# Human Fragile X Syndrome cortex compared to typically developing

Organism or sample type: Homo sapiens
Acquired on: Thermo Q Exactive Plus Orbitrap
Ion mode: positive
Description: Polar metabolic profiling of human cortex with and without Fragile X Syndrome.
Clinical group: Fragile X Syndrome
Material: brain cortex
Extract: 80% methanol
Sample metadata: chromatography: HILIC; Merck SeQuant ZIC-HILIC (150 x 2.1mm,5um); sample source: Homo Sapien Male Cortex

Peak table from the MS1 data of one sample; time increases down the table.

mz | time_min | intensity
242.248 | 1.10 | 2.3e4
168.069 | 1.12 | 5.1e5
280.036 | 1.12 | 1.1e5
130.164 | 1.12 | 6.6e4
171.157 | 1.12 | 6.2e4
160.116 | 1.12 | 4.3e4
238.026 | 1.12 | 3.8e4
116.053 | 1.12 | 3.4e4
177.055 | 1.12 | 3.0e4
88.079 | 1.12 | 2.9e4
282.279 | 1.12 | 2.2e4
103.956 | 1.14 | 4.2e5
226.913 | 1.14 | 1.0e5
121.966 | 1.14 | 6.9e4
413.092 | 1.14 | 5.1e4
136.048 | 1.14 | 4.2e4
231.149 | 1.14 | 2.8e4
610.183 | 1.14 | 2.8e4
182.081 | 1.14 | 2.7e4
267.195 | 1.14 | 2.6e4
151.075 | 1.14 | 2.4e4
140.071 | 1.14 | 2.3e4
174.091 | 1.17 | 1.1e5
149.074 | 1.17 | 1.0e5
114.070 | 1.17 | 3.5e4
153.066 | 1.17 | 2.7e4
173.081 | 1.17 | 2.5e4
124.112 | 1.19 | 3.2e4
222.149 | 1.19 | 3.2e4
255.232 | 1.19 | 3.1e4
137.025 | 1.19 | 3.1e4
214.180 | 1.19 | 2.8e4
92.037 | 1.22 | 4.4e5
130.154 | 1.22 | 6.1e4
148.087 | 1.22 | 3.2e4
140.107 | 1.22 | 3.1e4
160.076 | 1.22 | 3.0e4
181.060 | 1.22 | 2.9e4
240.170 | 1.22 | 2.5e4
130.163 | 1.24 | 5.7e4
212.084 | 1.24 | 5.6e4
237.196 | 1.24 | 4.2e4
148.097 | 1.27 | 4.9e4
197.128 | 1.27 | 3.1e4
181.122 | 1.27 | 3.1e4
225.123 | 1.27 | 2.8e4
203.223 | 1.29 | 4.7e4
187.097 | 1.29 | 3.5e4
271.227 | 1.29 | 3.5e4
95.050 | 1.29 | 3.4e4
75.056 | 1.29 | 3.1e4
186.124 | 1.29 | 3.0e4
118.069 | 1.29 | 2.9e4
97.065 | 1.31 | 3.6e4
120.066 | 1.31 | 3.3e4
155.081 | 1.31 | 2.5e4
156.081 | 1.34 | 3.6e4
410.274 | 1.34 | 3.5e4
182.118 | 1.34 | 3.3e4
196.133 | 1.34 | 2.8e4
308.091 | 1.36 | 4.9e4
212.091 | 1.39 | 2.0e5
212.085 | 1.39 | 1.1e5
906.636 | 1.39 | 7.3e4
215.094 | 1.39 | 5.1e4
222.116 | 1.39 | 5.0e4
115.054 | 1.39 | 4.0e4
810.681 | 1.41 | 5.3e5
599.503 | 1.41 | 3.9e5
890.637 | 1.41 | 2.7e5
792.670 | 1.41 | 2.2e5
828.691 | 1.41 | 2.1e5
812.542 | 1.41 | 2.0e5
796.665 | 1.41 | 1.7e5
814.676 | 1.41 | 1.4e5
651.534 | 1.41 | 1.1e5
782.649 | 1.41 | 1.1e5
554.176 | 1.41 | 1.0e5
808.559 | 1.41 | 8.8e4
475.297 | 1.41 | 8.5e4
445.120 | 1.41 | 8.1e4
800.660 | 1.41 | 7.8e4
840.690 | 1.41 | 6.4e4
463.130 | 1.41 | 5.8e4
549.488 | 1.41 | 5.7e4
630.618 | 1.41 | 5.7e4
492.324 | 1.41 | 5.5e4
92.949 | 1.41 | 4.9e4
577.519 | 1.44 | 6.2e5
788.543 | 1.44 | 5.6e5
904.590 | 1.44 | 5.0e5
485.290 | 1.44 | 4.1e5
605.550 | 1.44 | 3.9e5
371.101 | 1.44 | 3.0e5
887.564 | 1.44 | 2.9e5
808.665 | 1.44 | 2.9e5
826.676 | 1.44 | 2.8e5
502.316 | 1.44 | 2.8e5
840.574 | 1.44 | 2.4e5
680.480 | 1.44 | 2.3e5
223.064 | 1.44 | 1.9e5
762.528 | 1.44 | 1.9e5
603.534 | 1.44 | 1.7e5
625.519 | 1.44 | 1.5e5
428.356 | 1.44 | 1.5e5
702.213 | 1.44 | 1.3e5
628.195 | 1.44 | 1.3e5
87.839 | 1.44 | 1.3e5
551.504 | 1.44 | 1.2e5
824.696 | 1.44 | 1.2e5
876.560 | 1.44 | 1.1e5
816.574 | 1.44 | 1.1e5
708.511 | 1.44 | 1.1e5
814.558 | 1.44 | 1.1e5
859.532 | 1.44 | 1.1e5
297.082 | 1.44 | 1.0e5
792.605 | 1.44 | 1.0e5
854.575 | 1.44 | 9.6e4
629.195 | 1.44 | 9.1e4
776.231 | 1.44 | 9.0e4
575.503 | 1.44 | 8.5e4
400.324 | 1.44 | 8.2e4
518.311 | 1.44 | 8.0e4
648.629 | 1.44 | 7.8e4
736.542 | 1.44 | 7.6e4
384.383 | 1.44 | 7.3e4
516.425 | 1.44 | 6.5e4
646.613 | 1.44 | 6.5e4
630.193 | 1.44 | 6.4e4
149.045 | 1.44 | 6.2e4
501.285 | 1.44 | 5.9e4
281.051 | 1.44 | 5.7e4
87.951 | 1.44 | 5.5e4
822.681 | 1.44 | 5.5e4
429.315 | 1.44 | 5.0e4
372.293 | 1.46 | 6.5e5
298.310 | 1.46 | 4.0e5
728.603 | 1.46 | 2.7e5
353.196 | 1.46 | 2.5e5
326.342 | 1.46 | 1.8e5
368.388 | 1.46 | 1.5e5
340.357 | 1.46 | 1.4e5
818.590 | 1.46 | 1.1e5
530.348 | 1.46 | 1.1e5
782.569 | 1.46 | 9.3e4
355.070 | 1.46 | 9.2e4
424.451 | 1.46 | 6.5e4
908.647 | 1.46 | 5.8e4
610.184 | 1.46 | 4.1e4
312.326 | 1.48 | 5.7e5
505.411 | 1.48 | 5.3e5
338.342 | 1.48 | 3.0e5
328.303 | 1.48 | 1.5e5
710.592 | 1.48 | 1.4e5
732.556 | 1.48 | 1.1e5
264.268 | 1.48 | 8.7e4
499.269 | 1.48 | 6.3e4
706.538 | 1.48 | 5.7e4
151.062 | 1.48 | 5.3e4
380.337 | 1.48 | 5.0e4
981.339 | 1.48 | 3.9e4
787.961 | 1.51 | 4.5e5
773.945 | 1.51 | 4.3e5
734.569 | 1.51 | 3.1e5
736.927 | 1.51 | 2.3e5
699.245 | 1.51 | 1.1e5
706.935 | 1.51 | 1.0e5
692.919 | 1.51 | 8.7e4
750.942 | 1.51 | 8.2e4
354.373 | 1.51 | 7.2e4
745.250 | 1.51 | 5.6e4
319.284 | 1.51 | 5.5e4
760.585 | 1.53 | 6.2e5
703.575 | 1.53 | 3.5e5
368.144 | 1.53 | 1.4e5
778.955 | 1.53 | 8.8e4
363.289 | 1.53 | 6.5e4
758.569 | 1.53 | 5.7e4
103.956 | 1.56 | 6.6e5
284.295 | 1.56 | 4.3e5
204.087 | 1.56 | 4.0e5
548.540 | 1.56 | 2.7e5
186.076 | 1.56 | 2.7e5
144.066 | 1.56 | 2.1e5
226.913 | 1.56 | 1.9e5
852.482 | 1.56 | 1.6e5
73.025 | 1.56 | 1.4e5
838.467 | 1.56 | 1.2e5
729.590 | 1.56 | 1.2e5
954.513 | 1.56 | 1.0e5
198.080 | 1.56 | 8.4e4
336.311 | 1.56 | 7.6e4
819.593 | 1.56 | 5.0e4
314.269 | 1.56 | 4.7e4
334.113 | 1.56 | 4.2e4
421.317 | 1.58 | 3.1e5
756.634 | 1.58 | 2.2e5
566.551 | 1.58 | 1.5e5
337.274 | 1.58 | 1.1e5
759.636 | 1.58 | 1.1e5
788.615 | 1.58 | 9.5e4
511.303 | 1.58 | 8.6e4
533.288 | 1.58 | 5.5e4
819.287 | 1.58 | 5.1e4
81.289 | 1.58 | 4.2e4
339.289 | 1.61 | 4.2e5
105.954 | 1.61 | 2.7e5
73.026 | 1.61 | 2.7e5
454.155 | 1.61 | 2.4e5
224.914 | 1.61 | 1.9e5
344.262 | 1.61 | 1.9e5
592.324 | 1.61 | 9.9e4
73.137 | 1.61 | 7.1e4
168.066 | 1.61 | 6.8e4
596.597 | 1.61 | 6.3e4
292.300 | 1.61 | 6.1e4
475.364 | 1.61 | 5.0e4
150.055 | 1.61 | 4.8e4
576.571 | 1.63 | 3.6e5
138.055 | 1.63 | 2.9e5
594.582 | 1.63 | 2.3e5
126.055 | 1.63 | 1.4e5
549.544 | 1.63 | 1.3e5
158.083 | 1.63 | 1.3e5
738.624 | 1.63 | 1.3e5
186.114 | 1.63 | 1.2e5
385.273 | 1.63 | 1.2e5
918.687 | 1.63 | 1.1e5
311.258 | 1.63 | 9.7e4
360.257 | 1.63 | 9.6e4
299.258 | 1.63 | 7.7e4
263.237 | 1.63 | 5.1e4
142.123 | 1.63 | 4.9e4
900.676 | 1.63 | 4.5e4
288.199 | 1.65 | 1.5e5
924.502 | 1.65 | 1.0e5
362.277 | 1.65 | 8.7e4
167.034 | 1.65 | 5.9e4
526.314 | 1.68 | 4.2e5
348.202 | 1.68 | 1.5e5
281.247 | 1.68 | 1.3e5
947.524 | 1.68 | 1.3e5
583.198 | 1.68 | 1.0e5
344.279 | 1.68 | 9.6e4
300.253 | 1.68 | 6.7e4
601.335 | 1.70 | 4.4e5
341.305 | 1.70 | 3.2e5
304.176 | 1.70 | 2.7e5
270.279 | 1.70 | 1.7e5
73.077 | 1.70 | 1.7e5
295.227 | 1.70 | 1.5e5
286.238 | 1.70 | 1.5e5
299.162 | 1.70 | 1.2e5
105.111 | 1.70 | 9.2e4
282.279 | 1.70 | 9.0e4
271.227 | 1.70 | 9.0e4
287.149 | 1.70 | 8.6e4
415.211 | 1.70 | 7.0e4
502.293 | 1.70 | 6.8e4
103.778 | 1.70 | 6.7e4
361.274 | 1.73 | 3.1e5
555.293 | 1.73 | 1.9e5
279.232 | 1.73 | 1.4e5
297.242 | 1.73 | 1.2e5
253.216 | 1.73 | 1.1e5
236.113 | 1.73 | 1.1e5
544.340 | 1.73 | 1.1e5
466.329 | 1.73 | 1.1e5
267.195 | 1.73 | 9.6e4
584.262 | 1.73 | 8.2e4
581.308 | 1.73 | 8.0e4
574.313 | 1.73 | 7.1e4
603.293 | 1.73 | 6.8e4
938.003 | 1.73 | 6.0e4
453.369 | 1.73 | 5.1e4
235.206 | 1.73 | 4.9e4
524.371 | 1.75 | 6.2e5
228.232 | 1.75 | 5.9e5
168.069 | 1.75 | 4.8e5
246.152 | 1.75 | 4.1e5
338.142 | 1.75 | 3.6e5
296.122 | 1.75 | 2.9e5
524.298 | 1.75 | 2.9e5
482.324 | 1.75 | 2.9e5
278.038 | 1.75 | 2.4e5
290.075 | 1.75 | 2.2e5
313.274 | 1.75 | 2.1e5
272.258 | 1.75 | 1.8e5
309.228 | 1.75 | 1.1e5
229.170 | 1.75 | 1.1e5
314.142 | 1.75 | 1.0e5
298.274 | 1.75 | 9.6e4
358.368 | 1.75 | 8.1e4
157.170 | 1.75 | 7.1e4
302.178 | 1.75 | 6.9e4
295.191 | 1.75 | 6.2e4
110.072 | 1.75 | 6.0e4
245.165 | 1.75 | 5.8e4
244.137 | 1.75 | 5.8e4
464.314 | 1.75 | 5.0e4
195.102 | 1.77 | 3.5e5
454.293 | 1.77 | 2.3e5
167.070 | 1.77 | 2.2e5
184.073 | 1.77 | 2.1e5
214.217 | 1.77 | 1.8e5
232.137 | 1.77 | 1.8e5
271.154 | 1.77 | 1.6e5
235.133 | 1.77 | 1.6e5
345.274 | 1.77 | 1.6e5
159.065 | 1.77 | 1.5e5
326.163 | 1.77 | 1.5e5
376.078 | 1.77 | 1.4e5
438.298 | 1.77 | 1.3e5
230.248 | 1.77 | 1.2e5
223.169 | 1.77 | 1.1e5
290.142 | 1.77 | 1.1e5
175.148 | 1.77 | 1.0e5
621.304 | 1.77 | 9.9e4
365.291 | 1.77 | 8.3e4
485.333 | 1.77 | 8.0e4
320.131 | 1.77 | 7.6e4
296.258 | 1.77 | 7.3e4
277.216 | 1.77 | 6.4e4
209.190 | 1.77 | 6.3e4
332.279 | 1.77 | 6.0e4
335.185 | 1.77 | 5.5e4
572.297 | 1.77 | 5.4e4
246.116 | 1.80 | 1.6e5
480.309 | 1.80 | 1.4e5
244.227 | 1.80 | 1.3e5
147.080 | 1.80 | 1.2e5
239.164 | 1.80 | 1.1e5
179.143 | 1.80 | 1.0e5
251.164 | 1.80 | 9.8e4
317.211 | 1.80 | 8.8e4
520.339 | 1.80 | 8.3e4
191.180 | 1.80 | 7.6e4
211.169 | 1.80 | 7.4e4
288.180 | 1.80 | 7.3e4
249.185 | 1.80 | 6.8e4
585.330 | 1.80 | 6.7e4
233.190 | 1.80 | 5.3e4
328.160 | 1.80 | 5.1e4
258.116 | 1.82 | 5.6e5
228.196 | 1.82 | 4.1e5
494.324 | 1.82 | 2.9e5
272.186 | 1.82 | 2.7e5
247.133 | 1.82 | 2.3e5
265.143 | 1.82 | 2.2e5
191.143 | 1.82 | 1.8e5
298.147 | 1.82 | 1.4e5
237.148 | 1.82 | 1.4e5
272.222 | 1.82 | 1.4e5
225.148 | 1.82 | 1.3e5
325.248 | 1.82 | 1.2e5
151.148 | 1.82 | 1.1e5
193.159 | 1.82 | 1.1e5
161.132 | 1.82 | 1.1e5
334.113 | 1.82 | 1.0e5
269.175 | 1.82 | 9.8e4
320.207 | 1.82 | 9.7e4
388.226 | 1.82 | 8.9e4
300.217 | 1.82 | 8.4e4
267.159 | 1.82 | 8.4e4
274.165 | 1.82 | 8.2e4
301.165 | 1.82 | 6.2e4
172.116 | 1.85 | 4.7e5
200.201 | 1.85 | 4.3e5
195.138 | 1.85 | 3.6e5
149.060 | 1.85 | 3.1e5
107.050 | 1.85 | 3.1e5
272.131 | 1.85 | 2.6e5
218.121 | 1.85 | 2.3e5
174.131 | 1.85 | 2.1e5
107.086 | 1.85 | 1.8e5
254.211 | 1.85 | 1.7e5
151.112 | 1.85 | 1.6e5
408.162 | 1.85 | 1.5e5
316.103 | 1.85 | 1.4e5
217.122 | 1.85 | 1.2e5
214.180 | 1.85 | 1.1e5
116.053 | 1.85 | 1.1e5
165.127 | 1.85 | 1.1e5
573.304 | 1.85 | 1.1e5
171.100 | 1.85 | 1.0e5
342.248 | 1.85 | 9.6e4
219.123 | 1.85 | 8.2e4
237.185 | 1.85 | 7.6e4
319.227 | 1.85 | 7.4e4
301.216 | 1.85 | 7.1e4
85.065 | 1.85 | 6.6e4
159.117 | 1.85 | 6.4e4
119.086 | 1.87 | 4.8e5
317.189 | 1.87 | 4.6e5
205.122 | 1.87 | 4.2e5
260.132 | 1.87 | 2.7e5
219.174 | 1.87 | 2.0e5
177.127 | 1.87 | 2.0e5
109.065 | 1.87 | 1.8e5
125.096 | 1.87 | 1.7e5
